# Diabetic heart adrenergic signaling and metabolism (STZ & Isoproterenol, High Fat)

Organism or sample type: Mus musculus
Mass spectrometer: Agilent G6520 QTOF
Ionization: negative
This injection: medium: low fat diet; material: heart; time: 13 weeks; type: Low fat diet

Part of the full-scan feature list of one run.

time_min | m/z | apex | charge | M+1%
32.68 | 900.534 | 9.0e2 | 1 | 46
32.68 | 257.909 | 8.2e2 | - | -
32.69 | 854.526 | 8.4e2 | - | -
32.73 | 247.036 | 1.0e3 | - | -
32.73 | 751.496 | 9.7e2 | - | -
32.76 | 832.468 | 8.3e2 | - | -
32.78 | 789.498 | 1.1e3 | - | -
32.78 | 303.218 | 9.5e2 | - | -
32.79 | 701.483 | 1.1e3 | - | -
32.81 | 716.490 | 1.2e3 | - | -
32.83 | 465.109 | 1.2e3 | - | -
32.83 | 716.486 | 9.5e2 | - | -
32.83 | 938.962 | 9.3e2 | - | -
32.86 | 728.501 | 1.5e3 | - | -
32.86 | 779.520 | 8.3e2 | - | -
32.86 | 612.489 | 8.3e2 | - | -
32.89 | 733.481 | 9.9e2 | - | -
32.91 | 715.484 | 3.4e3 | - | -
32.91 | 823.533 | 1.2e3 | - | -
32.91 | 247.033 | 9.5e2 | - | -
32.93 | 802.515 | 1.1e3 | - | -
32.94 | 789.507 | 9.6e2 | - | -
32.96 | 289.046 | 8.7e2 | - | -
32.96 | 793.279 | 8.1e2 | - | -
32.98 | 211.068 | 1.9e3 | - | -
32.98 | 465.113 | 9.3e2 | - | -
32.99 | 711.916 | 9.7e2 | - | -
33.03 | 848.532 | 2.6e3 | - | -
33.04 | 280.223 | 1.2e3 | - | -
33.04 | 959.936 | 1.1e3 | - | -
33.04 | 208.061 | 8.9e2 | - | -
33.06 | 745.495 | 8.9e2 | - | -
33.06 | 733.477 | 8.3e2 | - | -
33.09 | 798.506 | 1.2e3 | - | -
33.11 | 754.501 | 8.5e2 | - | -
33.13 | 327.221 | 9.5e2 | - | -
33.18 | 755.461 | 1.3e3 | 1 | 48
33.18 | 959.947 | 1.1e3 | - | -
33.18 | 465.115 | 1.1e3 | - | -
33.19 | 778.511 | 1.7e3 | 1 | 56
33.19 | 247.033 | 1.1e3 | - | -
33.19 | 232.990 | 8.8e2 | - | -
33.26 | 914.553 | 1.3e3 | - | -
33.26 | 391.272 | 8.8e2 | - | -
33.27 | 808.549 | 2.4e3 | 1 | 54
33.29 | 732.476 | 1.3e3 | - | -
33.29 | 755.468 | 1.2e3 | - | -
33.29 | 253.204 | 1.2e3 | - | -
33.31 | 442.117 | 1.1e3 | - | -
33.31 | 233.033 | 9.1e2 | - | -
33.31 | 177.033 | 8.2e2 | - | -
33.32 | 873.566 | 1.1e3 | - | -
33.36 | 841.543 | 1.2e3 | - | -
33.36 | 842.536 | 8.3e2 | - | -
33.37 | 824.528 | 1.4e3 | - | -
33.39 | 752.501 | 8.9e2 | - | -
33.41 | 745.477 | 1.0e3 | - | -
33.44 | 750.504 | 4.1e3 | - | -
33.44 | 670.555 | 9.2e2 | - | -
33.44 | 612.492 | 8.6e2 | - | -
33.49 | 806.471 | 1.3e3 | - | -
33.49 | 958.212 | 8.9e2 | - | -
33.51 | 840.540 | 2.2e3 | - | -
33.51 | 465.112 | 1.1e3 | - | -
33.52 | 867.543 | 8.4e2 | - | -
33.52 | 177.030 | 8.1e2 | - | -
33.54 | 745.456 | 1.1e3 | - | -
33.54 | 867.534 | 8.8e2 | - | -
33.56 | 781.474 | 9.4e2 | 1 | 59
33.56 | 637.182 | 8.2e2 | - | -
33.57 | 391.269 | 8.5e2 | - | -
33.62 | 758.524 | 1.4e3 | - | -
33.62 | 673.465 | 8.8e2 | - | -
33.64 | 849.548 | 1.2e3 | - | -
33.66 | 866.533 | 1.7e3 | - | -
33.66 | 637.186 | 8.9e2 | - | -
33.69 | 138.932 | 8.9e2 | - | -
33.69 | 177.033 | 8.1e2 | - | -
33.71 | 885.520 | 2.5e3 | - | -
33.71 | 755.485 | 8.7e2 | 1 | 54
33.72 | 771.532 | 8.9e2 | - | -
33.74 | 442.116 | 1.4e3 | - | -
33.74 | 873.571 | 1.1e3 | - | -
33.74 | 233.031 | 9.2e2 | - | -
33.76 | 786.524 | 8.3e2 | - | -
33.77 | 767.509 | 1.0e3 | - | -
33.77 | 771.539 | 8.4e2 | - | -
33.81 | 684.576 | 9.5e2 | - | -
33.84 | 721.453 | 1.4e3 | - | -
33.84 | 275.095 | 9.2e2 | - | -
33.86 | 657.546 | 8.6e2 | - | -
33.87 | 823.537 | 2.3e3 | - | -
33.87 | 700.489 | 1.3e3 | - | -
33.91 | 784.554 | 3.1e3 | 1 | 54
33.91 | 770.518 | 1.6e3 | - | -
33.92 | 816.538 | 2.2e3 | - | -
33.92 | 886.522 | 1.4e3 | - | -
33.94 | 848.552 | 3.4e3 | - | -
33.94 | 753.492 | 8.7e2 | - | -
33.95 | 786.523 | 8.1e2 | - | -
